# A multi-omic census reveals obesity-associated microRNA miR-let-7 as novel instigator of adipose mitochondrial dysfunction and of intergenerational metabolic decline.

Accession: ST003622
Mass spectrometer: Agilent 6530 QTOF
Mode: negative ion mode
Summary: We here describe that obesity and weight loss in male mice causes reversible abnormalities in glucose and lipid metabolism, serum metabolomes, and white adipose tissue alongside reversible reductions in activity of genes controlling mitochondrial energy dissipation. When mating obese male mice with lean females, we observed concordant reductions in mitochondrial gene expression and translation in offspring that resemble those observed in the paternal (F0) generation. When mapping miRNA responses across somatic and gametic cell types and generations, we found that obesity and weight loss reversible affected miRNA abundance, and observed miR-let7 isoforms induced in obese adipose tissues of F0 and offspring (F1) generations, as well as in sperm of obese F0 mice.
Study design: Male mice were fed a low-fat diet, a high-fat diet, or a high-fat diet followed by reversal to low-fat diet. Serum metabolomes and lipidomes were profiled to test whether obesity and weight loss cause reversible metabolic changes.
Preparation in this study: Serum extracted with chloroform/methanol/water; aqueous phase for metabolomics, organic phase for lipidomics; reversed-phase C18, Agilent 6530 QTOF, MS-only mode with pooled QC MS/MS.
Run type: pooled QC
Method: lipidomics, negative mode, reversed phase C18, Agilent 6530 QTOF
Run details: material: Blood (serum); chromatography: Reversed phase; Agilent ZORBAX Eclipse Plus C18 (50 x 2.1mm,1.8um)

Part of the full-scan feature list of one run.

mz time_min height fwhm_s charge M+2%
113.072 0.18 2.7e3 11 - -
957.971 0.31 6.1e3 28 1 -
955.973 0.32 1.8e4 28 - -
1034.241 0.35 3.2e4 1 - -
956.976 0.37 3.9e3 28 - -
1034.241 0.41 3.3e4 6 - -
1035.995 0.50 1.9e4 28 - -
226.978 0.68 4.6e3 26 - -
1033.992 0.73 5.2e5 28 1 -
1647.991 0.74 8.4e3 2 1 -
520.909 0.74 7.8e3 1 - -
792.859 0.74 6.1e3 1 - -
656.886 0.74 4.9e3 2 - -
384.935 0.74 4.8e3 2 - -
928.834 0.74 3.0e3 1 - -
1064.809 0.74 2.6e3 1 - -
1340.989 0.74 2.6e3 1 - -
119.036 0.75 1.2e5 4 1 -
158.975 0.75 2.8e4 1 1 -
100.934 0.75 1.3e4 1 - -
158.938 0.75 6.3e3 1 - -
232.976 0.75 2.3e3 3 - -
157.123 0.77 7.8e3 3 - -
631.405 0.77 2.8e3 3 1 -
409.259 0.77 2.3e3 3 - -
68.996 0.78 4.4e3 6 - -
365.233 0.78 3.8e3 4 1 -
291.164 0.78 3.5e3 2 - -
225.150 0.78 3.1e3 3 - -
59.077 0.78 3.0e3 147 - -
827.491 0.78 3.0e3 4 1 58
851.534 0.78 5.6e3 4 1 -
271.227 0.78 4.3e3 4 1 -
239.164 0.78 2.8e3 3 1 -
895.560 0.78 2.6e3 4 1 21
587.378 0.78 3.1e3 4 1 -
156.991 0.78 2.7e3 2 - -
321.208 0.79 4.3e3 4 1 -
783.465 0.79 4.6e3 5 1 42
561.151 0.79 2.3e3 4 1 -
293.179 0.80 6.4e3 5 1 -
807.508 0.80 9.5e3 5 - -
584.322 0.80 4.2e3 13 1 -
241.181 0.81 1.2e4 4 1 -
808.511 0.81 4.3e3 5 - -
325.184 0.82 4.6e3 5 - -
323.185 0.82 3.3e3 4 1 -
572.322 0.82 2.7e3 10 1 -
764.486 0.82 5.8e3 4 1 9
739.439 0.82 5.3e3 8 1 47
526.313 0.83 2.9e3 5 - -
763.482 0.83 1.3e4 4 - -
233.154 0.83 2.7e3 4 - -
697.411 0.85 2.4e3 6 - -
1040.037 0.86 3.6e3 9 1 19
805.984 0.86 4.0e4 9 1 3
965.998 0.86 3.4e4 6 1 5
1062.017 0.86 9.2e3 6 1 9
978.979 0.86 3.0e3 6 - -
980.016 0.87 5.7e6 9 1 4
1033.987 0.87 1.5e5 9 1 4
981.261 0.87 1.1e5 6 - -
955.970 0.87 8.9e4 5 1 33
983.011 0.87 5.3e4 5 1 3
719.456 0.87 1.2e4 6 1 -
981.622 0.87 7.9e3 6 - -
1010.025 0.87 6.8e3 9 1 -
1079.975 0.87 6.2e3 6 1 -
695.412 0.87 4.7e3 10 1 -
994.029 0.87 2.7e3 10 - -
675.429 0.87 9.6e3 8 1 -
171.138 0.87 7.0e3 8 1 -
576.328 0.87 3.7e3 10 - -
552.328 0.92 1.8e4 8 1 -
651.384 0.92 4.6e3 8 1 -
143.992 0.92 3.3e3 17 - -
225.002 0.92 2.3e3 15 - -
387.026 0.98 3.8e3 16 - -
179.056 0.98 2.3e3 18 - -
194.989 0.98 1.0e4 18 - -
631.394 0.98 8.4e3 10 - -
127.001 0.98 6.5e3 21 - -
339.200 0.98 2.6e3 7 1 -
554.316 0.98 2.3e3 2 - -
89.025 0.99 4.6e3 18 - -
529.329 0.99 2.3e3 4 - -
201.036 1.00 4.8e3 19 - -
540.328 1.00 2.5e3 3 - -
463.011 1.00 2.6e3 12 - -
171.028 1.00 1.8e4 23 - -
297.243 1.00 3.5e3 9 - -
587.365 1.03 1.1e4 7 1 11
476.277 1.03 2.0e4 9 1 6
586.361 1.03 2.5e3 8 - -
660.348 1.04 9.8e3 9 1 -
504.308 1.04 2.8e3 8 - -
1097.675 1.04 6.1e3 6 1 25
578.346 1.05 2.1e5 8 1 7
736.335 1.05 2.8e3 9 1 -
558.284 1.05 2.3e3 9 - -
602.345 1.07 8.8e4 9 1 -
626.345 1.07 3.3e4 10 1 10
500.283 1.07 2.9e4 8 1 -
1121.675 1.07 4.8e3 7 1 23
582.285 1.07 3.6e3 8 1 -
343.227 1.07 3.0e3 5 1 -
1145.677 1.07 2.6e3 8 1 28
524.277 1.09 2.7e4 8 1 7
543.335 1.09 1.5e4 7 1 8
401.225 1.09 4.6e3 5 1 -
684.349 1.09 3.9e3 10 1 -
542.336 1.09 3.9e3 7 - -
606.283 1.09 3.0e3 8 - -
197.155 1.11 6.8e3 7 1 -
250.145 1.11 2.3e3 6 - -
279.158 1.11 3.2e3 6 - -
445.200 1.12 9.2e3 35 1 -
68.996 1.12 4.9e3 94 - -
157.000 1.12 2.8e3 5 - -
269.213 1.13 3.1e3 7 - -
485.286 1.13 3.0e3 7 1 -
1287.014 1.13 2.5e3 5 1 -
265.148 1.13 2.4e3 25 - -
498.311 1.15 5.8e3 7 - -
499.308 1.16 2.4e4 7 - -
1073.676 1.16 2.5e3 6 - -
232.976 1.16 2.3e3 18 - -
223.170 1.18 1.1e4 7 1 4
305.178 1.18 3.7e3 2 - -
234.976 1.18 2.8e3 19 - -
630.365 1.18 2.5e3 6 - -
1049.677 1.19 2.2e4 4 1 19
1545.008 1.19 3.2e3 4 1 43
608.319 1.19 2.7e3 6 1 -
554.347 1.19 4.3e5 6 1 6
480.308 1.19 5.3e3 6 1 -
712.342 1.19 5.3e3 9 1 -
636.348 1.20 1.7e4 10 1 -
530.304 1.20 2.7e3 7 - -
718.357 1.20 2.6e3 8 1 -
1131.680 1.20 3.0e3 6 1 -
455.282 1.22 2.5e4 7 1 -
454.285 1.22 6.5e3 7 - -
1075.692 1.22 4.2e3 6 1 -
604.360 1.24 1.5e4 14 1 -
586.340 1.25 2.3e3 7 - -
452.278 1.25 2.5e4 5 1 -
534.282 1.27 3.3e3 6 - -
411.256 1.29 1.3e4 6 1 -
410.259 1.29 3.4e3 6 - -
305.177 1.30 2.6e3 4 - -
542.312 1.30 2.5e3 6 - -
239.060 1.33 1.1e4 5 - -
281.173 1.33 3.1e3 5 - -
199.170 1.33 1.3e4 5 1 -
738.351 1.33 2.9e3 7 1 -
580.361 1.34 1.4e5 7 - -
240.061 1.34 2.5e3 5 - -
568.337 1.34 2.3e3 3 1 -
662.364 1.35 9.2e3 7 1 -
1101.708 1.35 3.3e3 5 1 28
581.365 1.35 4.5e4 7 1 5
299.259 1.36 2.4e3 9 - -
556.334 1.36 2.7e3 5 - -
744.368 1.36 2.5e3 8 - -
237.186 1.38 2.4e4 5 1 3
490.280 1.38 2.9e3 6 - -
489.277 1.39 8.7e3 6 - -
319.191 1.39 5.3e3 5 - -
253.217 1.40 2.5e3 51 1 -
271.228 1.40 2.9e3 6 - -
498.288 1.40 2.8e3 6 - -
478.293 1.41 6.4e3 6 - -
540.365 1.45 2.3e3 6 - -
568.359 1.48 5.4e3 8 1 -
473.282 1.53 8.1e3 6 1 10
156.994 1.53 3.3e3 52 - -
606.376 1.58 2.7e3 7 1 -
249.186 1.63 5.4e3 6 1 -
307.189 1.64 2.9e3 6 1 -
225.186 1.65 1.6e4 12 1 -
490.280 1.65 2.4e3 7 - -
489.277 1.67 7.6e3 7 - -
100.934 1.72 2.8e3 22 - -
341.269 1.74 2.3e3 7 1 -
158.976 1.77 6.0e3 22 1 -
143.992 1.79 2.5e3 25 - -
119.125 1.85 3.1e3 52 - -
216.935 1.85 2.5e3 17 - -
582.377 1.85 2.1e5 7 - -
664.380 1.85 1.3e4 8 1 11
413.290 1.86 8.3e3 6 - -
1105.740 1.86 6.5e3 5 1 26
583.380 1.87 6.5e4 7 1 5
746.383 1.87 3.5e3 9 1 -
89.025 1.87 2.4e3 15 - -
414.294 1.87 2.3e3 6 - -
740.366 1.87 4.0e3 9 - -
508.340 1.87 3.4e3 7 - -
251.202 1.92 4.8e3 6 1 -
